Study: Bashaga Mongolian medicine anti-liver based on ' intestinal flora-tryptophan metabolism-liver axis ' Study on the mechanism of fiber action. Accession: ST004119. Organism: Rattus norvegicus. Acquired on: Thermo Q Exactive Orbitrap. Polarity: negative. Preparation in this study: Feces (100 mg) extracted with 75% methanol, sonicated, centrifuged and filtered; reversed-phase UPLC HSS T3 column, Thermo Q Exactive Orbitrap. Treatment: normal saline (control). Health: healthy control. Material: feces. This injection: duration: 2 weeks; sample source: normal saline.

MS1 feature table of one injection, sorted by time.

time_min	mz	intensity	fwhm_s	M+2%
8.27	265.148	3.3e4	17	-
8.27	243.790	2.7e4	35	-
8.27	261.851	2.3e4	28	-
8.27	269.212	1.9e4	15	-
8.30	610.338	2.5e5	11	-
8.30	627.328	1.2e5	9	-
8.30	401.270	8.2e4	13	-
8.30	599.321	6.7e4	22	-
8.30	499.268	5.8e4	11	-
8.30	505.354	5.8e4	39	-
8.30	246.864	4.9e4	61	-
8.30	163.846	4.5e4	30	-
8.30	465.787	3.9e4	37	-
8.30	225.149	3.5e4	37	-
8.30	142.875	2.5e4	11	-
8.30	656.714	2.3e4	30	-
8.30	443.316	2.2e4	11	-
8.30	197.902	2.2e4	17	-
8.30	211.914	2.2e4	30	-
8.34	243.196	2.3e5	13	-
8.34	361.275	2.0e5	11	-
8.34	215.868	1.2e5	35	-
8.34	338.859	1.2e5	118	-
8.34	125.872	1.2e5	83	-
8.34	521.294	7.9e4	11	-
8.34	625.468	7.5e4	24	-
8.34	234.856	5.9e4	28	-
8.34	182.896	5.2e4	46	-
8.34	631.310	4.4e4	13	-
8.34	549.380	3.3e4	17	-
8.34	421.296	3.2e4	17	-
8.34	405.177	3.1e4	13	-
8.34	154.868	3.1e4	13	-
8.34	363.876	3.0e4	13	-
8.34	552.367	2.9e4	9	-
8.34	325.166	2.2e4	26	-
8.34	343.893	2.1e4	26	-
8.34	206.824	2.1e4	30	-
8.37	257.212	8.7e4	9	-
8.37	452.346	6.5e4	9	-
8.37	601.299	6.0e4	9	-
8.37	517.057	5.1e4	9	-
8.37	355.849	4.1e4	30	-
8.37	305.176	4.0e4	22	-
8.37	515.060	4.0e4	11	-
8.37	249.892	3.7e4	72	-
8.37	316.779	2.8e4	24	-
8.37	445.295	2.5e4	19	-
8.37	441.301	2.2e4	15	-
8.37	129.012	1.3e4	17	-
8.37	196.906	1.2e4	11	-
8.41	235.926	2.9e5	107	-
8.41	595.289	1.7e5	13	-
8.41	525.320	1.7e5	9	-
8.41	674.336	8.7e4	9	-
8.41	229.916	6.2e4	89	-
8.41	161.884	6.1e4	15	-
8.41	526.386	5.8e4	13	-
8.41	714.471	3.7e4	15	-
8.41	269.907	3.2e4	30	-
8.41	326.846	3.0e4	28	-
8.41	304.869	2.8e4	30	-
8.41	116.961	1.5e4	24	-
8.41	451.305	1.1e4	13	-
8.45	349.275	3.6e5	6	-
8.45	545.333	2.8e5	9	-
8.45	450.269	1.2e5	6	-
8.45	295.922	2.8e4	54	-
8.45	480.794	2.0e4	17	-
8.48	477.195	1.8e5	6	-
8.48	459.349	1.1e5	13	-
8.48	470.312	9.7e4	11	-
8.48	502.135	6.5e4	11	-
8.48	453.322	5.9e4	9	-
8.48	966.576	5.7e4	11	-
8.48	598.300	5.4e4	13	-
8.48	525.379	2.6e4	43	-
8.48	117.931	1.4e4	15	-
8.48	537.379	1.2e4	20	-
8.52	265.181	2.5e5	11	-
8.52	554.318	2.2e5	9	-
8.52	247.892	1.5e5	80	-
8.52	433.296	1.3e5	9	-
8.52	527.303	1.1e5	26	-
8.52	491.323	9.6e4	13	-
8.52	533.258	8.0e4	15	-
8.52	493.354	4.6e4	17	-
8.52	319.228	4.3e4	7	-
8.52	387.254	3.7e4	13	-
8.52	343.231	3.6e4	11	-
8.52	293.741	3.3e4	15	-
8.52	174.863	3.2e4	46	-
8.52	529.321	3.0e4	11	-
8.52	197.906	2.9e4	72	-
8.52	232.931	2.3e4	13	-
8.52	222.841	2.2e4	13	-
8.55	399.254	4.3e5	11	-
8.55	339.254	2.5e5	13	-
8.55	431.317	2.2e5	9	-
8.55	432.279	1.8e5	9	-
8.55	407.280	3.9e4	9	-
8.55	227.894	3.1e4	33	-
8.55	469.332	2.4e4	11	-
8.55	411.252	2.4e4	9	-
8.59	257.212	1.7e5	9	-
8.59	580.334	1.3e5	11	-
8.59	225.897	8.0e4	50	-
8.59	252.916	6.5e4	63	-
8.59	463.344	5.5e4	20	-
8.59	371.226	4.2e4	9	-
8.59	493.263	3.2e4	15	-
8.59	185.925	3.0e4	48	-
8.59	411.881	2.9e4	48	-
8.59	125.898	2.9e4	41	-
8.59	489.824	2.7e4	35	-
8.63	477.359	2.0e5	9	-
8.63	395.153	1.1e5	11	-
8.63	535.308	3.9e4	22	-
8.66	342.265	4.5e5	11	-
8.66	134.896	1.3e5	17	-
8.66	463.380	9.5e4	22	-
8.66	429.301	4.3e4	11	-
8.66	207.102	2.2e4	13	-
8.70	538.129	3.3e5	9	-
8.70	536.132	3.3e5	7	-
8.70	150.889	3.2e5	9	-
8.70	367.246	3.1e5	9	-
8.70	469.257	2.5e5	13	-
8.70	118.898	2.1e5	9	-
8.70	301.266	1.6e5	7	-
8.70	497.289	1.3e5	20	-
8.70	152.886	1.2e5	13	-
8.70	667.151	1.1e5	7	-
8.70	120.896	1.1e5	9	-
8.70	562.222	1.0e5	7	-
8.70	194.905	1.0e5	9	-
8.70	647.362	9.5e4	15	-
8.70	467.172	6.9e4	7	-
8.70	179.841	6.8e4	9	-
8.70	347.259	6.0e4	17	-
8.70	328.052	4.8e4	7	-
8.70	441.232	4.5e4	7	-
8.70	356.047	4.3e4	26	-
8.70	481.354	3.6e4	28	-
8.70	442.189	2.7e4	13	-
8.70	533.385	2.2e4	37	-
8.73	295.228	4.5e5	9	-
8.73	459.312	1.6e5	9	-
8.73	551.344	1.3e5	9	-
8.73	504.219	1.2e5	9	-
8.73	495.299	6.3e4	22	-
8.73	499.310	4.7e4	13	-
8.73	248.922	3.7e4	33	-
8.73	551.395	3.6e4	26	-
8.73	214.859	3.1e4	20	-
8.73	279.767	3.1e4	11	-
8.77	543.370	1.8e5	7	-
8.77	337.200	1.1e5	9	-
8.77	459.348	8.8e4	11	-
8.77	593.219	7.5e4	35	-
8.77	523.310	3.0e4	19	-
8.77	260.916	1.3e4	22	-
8.81	441.301	4.4e5	6	-
8.81	479.338	3.2e5	13	-
8.81	250.145	2.4e5	9	-
8.81	501.320	6.9e4	17	-
8.81	387.291	6.0e4	15	-
8.81	249.149	5.9e4	13	-
8.81	489.359	5.9e4	9	-
8.81	311.202	5.7e4	9	-
8.81	449.327	4.5e4	22	-
8.81	578.270	3.3e4	28	-
8.81	251.092	2.7e4	13	-
8.84	453.301	1.6e5	6	-
8.84	553.315	1.2e5	15	-
8.88	382.182	4.0e5	9	-
8.88	580.334	3.1e5	11	-
8.88	434.153	2.8e5	11	-
8.88	447.190	2.7e5	9	-
8.88	435.234	2.4e5	13	-
8.88	442.166	2.2e5	13	-
8.88	464.094	2.2e5	11	-
8.88	440.187	2.2e5	13	-
8.88	420.155	2.0e5	11	-
8.88	499.109	2.0e5	9	-
8.88	451.143	1.8e5	9	-
8.88	428.187	1.7e5	9	-
8.88	398.177	1.7e5	9	-
8.88	461.327	1.7e5	11	-
8.88	449.185	1.3e5	9	-
8.88	567.096	1.0e5	13	-
8.88	354.188	9.9e4	11	-
8.88	177.844	9.0e4	24	-
8.88	436.150	9.0e4	11	-
8.88	561.281	8.9e4	30	-
8.88	335.236	8.7e4	6	-
8.88	428.117	8.1e4	9	-
8.88	453.140	7.5e4	13	-
8.88	491.338	7.1e4	15	-
8.88	241.793	6.5e4	30	-
